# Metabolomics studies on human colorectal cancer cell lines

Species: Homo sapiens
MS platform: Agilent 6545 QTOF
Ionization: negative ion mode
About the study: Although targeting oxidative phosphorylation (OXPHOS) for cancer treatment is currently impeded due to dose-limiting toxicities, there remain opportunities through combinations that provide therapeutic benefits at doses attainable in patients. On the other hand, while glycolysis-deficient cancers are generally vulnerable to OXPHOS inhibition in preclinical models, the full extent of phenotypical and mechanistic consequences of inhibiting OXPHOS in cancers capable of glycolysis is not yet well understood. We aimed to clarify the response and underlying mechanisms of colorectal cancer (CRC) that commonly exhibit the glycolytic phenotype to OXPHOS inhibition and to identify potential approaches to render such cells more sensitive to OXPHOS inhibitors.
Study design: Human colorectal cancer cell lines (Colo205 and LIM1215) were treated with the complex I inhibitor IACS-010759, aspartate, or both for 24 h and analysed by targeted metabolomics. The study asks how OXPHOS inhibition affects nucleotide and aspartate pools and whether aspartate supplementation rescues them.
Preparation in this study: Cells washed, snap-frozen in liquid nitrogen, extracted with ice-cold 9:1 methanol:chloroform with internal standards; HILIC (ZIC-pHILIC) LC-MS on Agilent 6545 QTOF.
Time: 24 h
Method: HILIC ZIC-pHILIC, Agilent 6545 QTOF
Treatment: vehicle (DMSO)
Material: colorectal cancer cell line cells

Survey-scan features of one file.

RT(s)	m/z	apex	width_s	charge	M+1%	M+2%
284	832.565	2.4e3	8	-	-	-
284	832.603	2.2e3	16	1	56	-
285	199.060	2.4e3	45	-	-	-
285	495.208	2.1e3	16	-	-	-
286	169.098	3.6e3	43	-	-	-
287	259.117	2.5e3	11	-	-	-
289	785.540	3.1e3	67	-	-	-
290	243.179	2.6e3	20	-	-	-
290	231.086	2.1e3	22	-	-	-
291	444.996	3.5e3	16	-	-	-
291	904.551	3.0e3	57	-	-	-
291	294.178	2.5e3	32	-	-	-
291	227.147	3.0e3	25	-	-	-
293	560.899	6.6e3	18	-	-	-
293	742.568	4.0e3	5	-	-	-
293	845.588	2.1e3	11	-	-	-
296	394.997	3.3e3	12	-	-	-
296	112.015	4.7e3	76	-	-	-
298	842.555	4.0e3	19	-	-	-
298	418.098	3.1e3	8	-	-	-
298	283.283	2.4e3	14	-	-	-
300	122.912	3.1e3	87	-	-	-
301	250.977	2.3e3	32	-	-	-
303	766.567	6.0e3	20	-	-	-
303	848.637	5.3e3	26	-	-	-
303	767.540	4.0e3	19	-	-	-
303	257.101	2.2e3	43	-	-	-
304	250.980	2.7e3	5	-	-	-
304	819.596	2.4e3	9	-	-	-
304	762.533	2.1e3	17	-	-	-
304	872.593	2.0e3	10	-	-	-
306	842.584	2.1e3	18	-	-	-
306	807.589	2.1e3	5	-	-	-
306	767.573	2.6e3	5	-	-	-
306	416.112	2.1e3	20	-	-	-
308	325.205	2.9e3	21	-	-	-
308	188.052	2.1e3	63	-	-	-
309	120.053	5.9e3	14	-	-	-
309	544.992	2.8e3	7	-	-	-
309	250.975	2.2e3	6	-	-	-
310	828.990	3.1e3	734	-	-	-
310	418.099	2.8e3	7	-	-	-
310	144.045	2.7e3	68	-	-	-
312	188.035	4.0e3	66	-	-	-
314	444.996	3.3e3	5	-	-	-
314	394.997	3.0e3	26	-	-	-
316	767.573	2.1e3	6	-	-	-
317	435.105	3.9e3	5	-	-	-
319	247.459	3.6e3	9	-	-	-
319	544.991	2.5e3	4	-	-	-
319	202.108	2.1e3	14	-	-	-
320	444.998	2.7e3	5	-	-	-
321	603.986	2.4e3	4	-	-	-
322	200.129	2.9e3	5	-	-	-
322	352.097	2.4e3	8	-	-	-
322	76.981	2.4e3	124	-	-	-
322	200.145	2.1e3	3	-	-	-
323	196.045	6.1e3	8	-	-	-
323	418.099	3.3e3	11	-	-	-
323	257.083	3.0e3	60	-	-	-
324	416.111	3.0e3	18	-	-	-
324	436.086	2.1e3	22	-	-	-
325	154.037	2.3e3	80	-	-	-
325	122.898	6.3e3	70	-	-	-
325	235.007	3.3e3	141	-	-	-
328	560.900	4.9e3	5	-	-	-
328	173.045	3.1e3	89	-	-	-
328	494.994	3.0e3	19	-	-	-
328	188.939	2.1e3	53	-	-	-
329	172.958	3.1e3	37	-	-	-
329	544.991	2.5e3	5	-	-	-
329	765.561	2.2e3	7	-	-	-
330	190.053	6.5e3	39	-	-	-
331	190.071	3.1e3	32	-	-	-
332	122.968	3.2e3	78	-	-	-
333	250.979	2.3e3	4	-	-	-
333	247.460	3.8e3	5	-	-	-
333	186.113	2.5e3	46	-	-	-
335	603.987	2.9e3	11	-	-	-
337	418.098	3.0e3	3	-	-	-
338	560.901	5.3e3	10	-	-	-
338	562.901	2.7e3	6	-	-	-
338	594.989	2.2e3	10	-	-	-
340	170.997	2.3e3	16	-	-	-
341	352.098	3.2e3	18	-	-	-
341	433.067	2.2e3	30	-	-	-
341	95.981	2.1e3	69	-	-	-
341	164.999	2.1e3	13	-	-	-
341	96.978	2.1e3	11	-	-	-
341	251.030	2.0e3	7	-	-	-
344	196.044	3.0e3	24	-	-	-
344	257.103	2.3e3	16	-	-	-
344	60.010	2.2e3	32	-	-	-
345	173.007	2.3e3	32	-	-	-
346	354.051	3.0e3	55	-	-	-
346	418.098	3.4e3	3	-	-	-
346	603.985	2.2e3	5	-	-	-
348	354.074	2.4e3	52	-	-	-
348	416.113	3.3e3	7	-	-	-
349	821.604	2.2e3	6	-	-	-
350	373.082	3.1e3	16	-	-	-
350	326.031	2.8e3	97	-	-	-
350	220.936	2.4e3	32	-	-	-
351	172.991	4.4e3	83	-	-	-
352	469.947	2.1e3	5	-	-	-
352	120.053	5.9e3	6	-	-	-
352	416.112	3.4e3	9	-	-	-
353	252.034	8.1e3	62	-	-	-
354	342.026	3.8e3	50	-	-	-
354	247.456	4.6e3	18	-	-	-
354	339.221	2.2e3	7	-	-	-
355	253.018	2.8e3	39	-	-	-
356	444.996	3.3e3	20	-	-	-
356	250.977	2.8e3	53	-	-	-
357	344.999	3.1e3	75	-	-	-
357	846.617	3.0e3	9	-	-	-
357	164.035	2.4e3	82	-	-	-
357	98.956	2.3e3	10	-	-	-
358	418.100	3.8e3	10	-	-	-
358	848.638	3.6e3	17	-	-	-
361	844.586	2.1e3	26	-	-	-
362	198.971	2.3e3	58	-	-	-
366	342.026	3.9e3	41	-	-	-
367	329.092	3.3e3	37	-	-	-
367	795.560	2.3e3	3	-	-	-
368	436.110	2.8e3	16	-	-	-
369	325.206	4.2e3	5	-	-	-
369	806.584	2.4e3	23	-	-	-
371	250.975	3.1e3	10	-	-	-
371	108.997	2.7e3	47	-	-	-
371	190.052	2.7e3	27	-	-	-
371	247.460	4.3e3	7	-	-	-
371	444.997	3.4e3	9	-	-	-
371	189.031	3.1e3	131	-	-	-
372	339.221	2.7e3	22	-	-	-
373	220.937	2.1e3	13	-	-	-
374	418.099	3.8e3	7	-	-	-
375	344.041	3.2e3	76	-	-	-
375	98.956	2.3e3	17	-	-	-
375	603.986	2.5e3	7	-	-	-
377	435.107	9.8e3	7	-	-	-
379	240.160	2.1e3	17	-	-	-
379	251.030	2.1e3	42	-	-	-
380	247.456	4.5e3	8	-	-	-
380	233.039	2.3e3	76	-	-	-
381	120.053	5.7e3	24	-	-	-
381	848.636	3.6e3	9	-	-	-
381	444.996	3.6e3	9	-	-	-
383	242.961	2.2e3	34	-	-	-
384	436.110	2.6e3	9	-	-	-
385	418.099	4.0e3	3	-	-	-
390	247.459	5.0e3	18	-	-	-
390	247.455	5.0e3	7	-	-	-
392	250.977	3.3e3	13	-	-	-
392	293.196	3.2e3	18	-	-	-
392	297.172	3.0e3	26	-	-	-
392	842.551	2.2e3	13	-	-	-
393	807.990	3.4e3	711	-	-	-
394	742.568	2.4e3	8	-	-	-
394	352.098	6.9e3	12	-	-	-
396	330.980	5.6e3	424	-	-	-
396	716.521	2.7e3	66	-	-	-
396	331.001	2.6e3	34	-	-	-
396	435.104	8.8e3	4	1	26	-
396	836.539	2.2e3	75	-	-	-
397	434.099	5.0e3	78	-	-	-
397	416.111	4.2e3	28	-	-	-
397	816.571	2.4e3	75	-	-	-
398	330.982	4.2e3	5	-	-	-
398	199.007	2.8e3	49	-	-	-
398	111.000	3.2e3	67	-	-	-
398	849.642	2.2e3	27	-	-	-
399	875.681	3.0e3	80	-	-	-
400	250.980	3.1e3	9	-	-	-
401	599.156	2.5e3	60	-	-	-
402	233.020	5.8e3	87	-	-	-
403	120.053	5.6e3	22	-	-	-
403	132.923	3.5e3	69	-	-	-
404	283.283	5.8e3	70	-	-	-
404	326.187	3.3e3	55	-	-	-
404	255.233	9.3e3	68	-	-	-
404	220.936	2.2e3	6	-	-	-
405	418.098	4.0e3	5	-	-	-
406	108.020	3.3e3	37	-	-	-
406	255.086	2.2e3	45	-	-	-
406	874.661	2.1e3	77	-	-	-
408	994.936	2.3e3	113	-	-	-
408	118.016	2.2e3	39	-	-	-
408	834.524	2.1e3	71	-	-	-
410	255.252	4.8e3	48	-	-	-
410	281.003	3.9e3	20	-	-	-
410	131.007	3.5e3	58	-	-	-
410	141.924	3.1e3	111	-	-	-
410	284.267	2.6e3	69	-	-	-
410	364.893	2.6e3	37	-	-	-
411	233.039	2.4e3	25	-	-	-
411	100.961	2.2e3	5	-	-	-
411	742.568	2.1e3	9	-	-	-
412	294.982	5.5e3	390	-	-	-
413	238.146	2.2e3	9	-	-	-
413	115.920	3.4e3	61	-	-	-
414	130.993	7.2e3	47	-	-	-
414	245.003	4.5e3	71	-	-	-
414	416.111	4.1e3	9	-	-	-
414	154.087	2.8e3	27	-	-	-
415	244.985	7.9e3	71	-	-	-
415	195.005	4.3e3	51	-	-	-
415	297.173	2.9e3	18	-	-	-
416	180.989	7.4e3	65	-	-	-
416	181.006	4.1e3	70	-	-	-
416	419.079	2.4e3	7	-	-	-
417	581.959	3.0e3	171	-	-	-
417	469.944	2.9e3	425	-	-	-
417	480.970	2.1e3	52	-	-	-
417	256.236	2.2e3	41	-	-	-
418	806.581	2.8e3	51	-	-	-
418	149.995	2.2e3	57	-	-	-
419	1007.001	2.3e3	276	-	-	-
419	416.088	8.2e3	107	-	-	-
419	373.083	3.3e3	64	-	-	-
420	471.965	6.0e3	7	-	-	-
420	373.104	2.2e3	11	-	-	-
421	135.985	6.2e3	43	-	-	-
421	247.462	5.4e3	6	-	-	-
421	242.176	2.8e3	8	-	-	-
421	240.158	2.7e3	12	-	-	-
421	311.188	7.8e3	72	-	-	-
421	293.197	3.3e3	11	-	-	-
421	594.990	3.2e3	14	-	-	-
421	1044.932	2.2e3	83	-	-	-
422	96.009	3.5e3	14	-	-	-
423	339.200	7.8e3	66	-	-	-
423	94.005	3.2e3	47	-	-	-
423	357.931	2.2e3	129	-	-	-
423	849.640	2.1e3	14	-	-	-
423	339.221	4.2e3	34	-	-	-
424	111.001	3.3e3	43	-	-	-
424	430.973	3.0e3	83	-	-	-
424	302.928	2.7e3	26	-	-	-
424	138.988	2.1e3	5	-	-	-
425	344.978	8.1e3	536	-	-	-
425	987.011	6.3e3	59	-	-	-
425	120.053	5.3e3	16	-	-	-
425	112.986	4.6e3	20	-	-	-
425	165.000	3.9e3	22	-	-	-
425	312.172	3.8e3	55	-	-	-
425	1171.979	3.1e3	49	-	-	-
425	312.192	2.1e3	5	-	-	-
425	394.975	9.1e3	653	-	-	-
425	498.953	8.3e3	41	-	-	-
425	164.984	7.0e3	22	-	-	-
425	325.204	6.9e3	15	1	25	-
425	122.967	3.3e3	9	-	-	-
425	331.002	2.6e3	17	-	-	-
425	819.558	2.6e3	105	-	-	-
425	722.511	2.4e3	81	-	-	-
426	848.601	7.4e3	89	-	-	-
426	544.992	4.3e3	5	-	-	-
426	163.988	3.7e3	20	-	-	-
426	112.999	2.6e3	18	-	-	-
426	164.003	2.3e3	22	-	-	-
427	90.010	8.7e3	137	-	-	-
427	198.954	7.9e3	10	-	-	-
427	247.457	5.4e3	15	-	-	-
427	198.971	4.1e3	12	-	-	-
427	265.148	3.2e3	68	-	-	-
427	242.961	3.0e3	14	-	-	-
427	874.614	2.5e3	91	-	-	-
427	262.988	2.1e3	13	-	-	-
427	329.115	2.1e3	4	-	-	-
427	196.028	4.5e3	8	-	-	-
427	90.021	4.3e3	114	-	-	-
427	220.936	2.5e3	16	-	-	-
427	197.957	2.4e3	18	-	-	-
428	194.988	7.9e3	50	-	-	-
428	394.997	4.7e3	32	-	-	-
428	694.958	4.5e3	121	-	-	-
428	144.992	3.2e3	15	-	-	-
428	114.936	3.2e3	9	-	-	-
428	876.681	2.1e3	3	-	-	-
428	430.997	2.1e3	11	-	-	-
429	231.005	5.3e3	160	-	-	-
429	281.002	4.0e3	33	-	-	-
429	280.983	8.6e3	134	-	-	-
429	66.010	8.0e3	35	-	-	-
429	344.999	4.1e3	166	-	-	-
429	138.019	3.0e3	27	-	-	-
429	295.003	2.8e3	118	-	-	-
429	944.940	2.7e3	103	-	-	-
430	371.081	9.3e3	5	1	32	-
430	388.968	8.7e3	9	-	-	-
430	143.021	8.1e3	3	-	-	-
430	115.076	7.0e3	5	-	-	-
430	173.079	6.6e3	5	-	-	-
430	241.144	6.2e3	4	-	-	-
430	171.065	6.1e3	5	-	-	-
430	156.005	6.0e3	5	-	-	-
430	143.035	5.9e3	4	-	-	-
430	127.054	5.9e3	4	-	-	-
430	157.050	5.7e3	3	-	-	-
430	227.147	5.7e3	5	-	-	-
430	214.162	5.5e3	3	-	-	-
430	235.170	4.7e3	4	-	-	-
430	388.991	4.4e3	5	-	-	-
430	300.119	4.1e3	5	-	-	-
430	101.061	4.0e3	3	-	-	-
430	87.008	4.0e3	9	-	-	-
430	290.990	3.8e3	3	-	-	-
430	260.129	3.7e3	7	-	-	-
430	172.987	3.7e3	4	-	-	-
430	115.090	3.6e3	3	-	-	-
430	242.175	3.6e3	3	-	-	-
430	66.020	3.6e3	26	-	-	-
430	291.149	3.3e3	3	-	-	-
430	147.043	3.1e3	5	-	-	-
430	228.160	3.1e3	3	-	-	-
430	284.149	3.0e3	3	-	-	-
430	397.195	2.8e3	4	-	-	-
430	227.092	2.8e3	3	-	-	-
430	113.061	2.7e3	26	-	-	-
430	255.086	2.5e3	7	-	-	-
431	214.145	1.0e4	4	-	-	-
431	129.055	9.6e3	5	-	-	-
431	303.165	8.9e3	4	-	-	-
431	694.341	8.7e3	4	1	40	-
431	289.151	8.4e3	4	-	-	-
431	187.061	8.3e3	4	-	-	-
431	171.030	8.0e3	3	-	-	-
431	200.129	7.7e3	3	-	-	-
431	243.123	7.4e3	3	-	-	-
431	1030.353	7.4e3	4	1	44	-
431	203.092	7.0e3	4	-	-	-
431	341.181	6.8e3	5	-	-	-
431	131.035	6.5e3	4	-	-	-
431	243.159	6.4e3	3	-	-	-
431	394.161	6.1e3	3	-	-	-
431	245.102	6.0e3	4	-	-	-
431	83.050	5.9e3	3	-	-	-
431	156.996	5.8e3	4	-	-	-
431	317.158	5.4e3	3	-	-	-
431	158.082	5.3e3	3	-	-	-
431	133.087	5.2e3	3	-	-	-
431	188.093	5.2e3	3	-	-	-
431	192.065	5.1e3	3	-	-	-
431	259.117	5.1e3	5	-	-	-
431	217.107	4.9e3	5	-	-	-
431	117.056	4.8e3	3	-	-	-
431	233.103	4.6e3	5	-	-	-
431	213.077	4.5e3	4	-	-	-
431	143.071	4.5e3	3	-	-	-
431	215.092	4.4e3	4	-	-	-
431	231.087	4.4e3	4	-	-	-
431	309.100	4.3e3	3	-	-	-
431	211.097	4.2e3	5	-	-	-
431	849.267	4.2e3	3	-	-	-
431	201.077	4.1e3	5	-	-	-
431	345.154	4.1e3	4	-	-	-
431	331.139	4.0e3	4	-	-	-
431	185.082	4.0e3	6	-	-	-
431	185.046	3.9e3	3	-	-	-
431	260.150	3.9e3	6	-	-	-
431	273.133	3.7e3	5	-	-	-
431	131.049	3.7e3	3	-	-	-
431	229.069	3.6e3	5	-	-	-
431	243.178	3.5e3	3	-	-	-
431	337.129	3.5e3	3	-	-	-
431	285.134	3.3e3	3	-	-	-
431	203.055	3.3e3	4	-	-	-
431	89.024	3.3e3	3	-	-	-
431	246.135	3.2e3	3	-	-	-
431	296.081	3.2e3	4	-	-	-
431	157.012	3.1e3	3	-	-	-
431	141.055	3.1e3	3	-	-	-
431	243.087	3.1e3	4	-	-	-
431	159.103	3.1e3	3	-	-	-
431	226.108	3.1e3	3	-	-	-
431	215.109	3.0e3	3	-	-	-
431	144.030	3.0e3	3	-	-	-
431	265.118	2.9e3	5	-	-	-
431	1002.319	2.9e3	4	-	-	-
431	158.098	2.9e3	3	-	-	-
431	216.142	2.8e3	3	-	-	-
431	159.066	2.8e3	3	-	-	-
431	1052.336	2.7e3	5	-	-	-
431	79.958	2.7e3	7	-	-	-
431	258.170	2.7e3	3	-	-	-
431	223.109	2.7e3	3	-	-	-
431	217.072	2.6e3	3	-	-	-
431	199.097	2.6e3	5	-	-	-
431	239.091	2.6e3	3	-	-	-
431	148.043	2.6e3	3	-	-	-
431	375.165	2.6e3	3	-	-	-
431	301.126	2.6e3	3	-	-	-
431	83.062	2.5e3	3	-	-	-
431	161.081	2.5e3	3	-	-	-
431	96.977	2.5e3	10	-	-	-
431	219.086	2.4e3	3	-	-	-
431	123.045	2.1e3	3	-	-	-
431	215.056	2.1e3	3	-	-	-
431	178.066	9.6e3	3	-	-	-
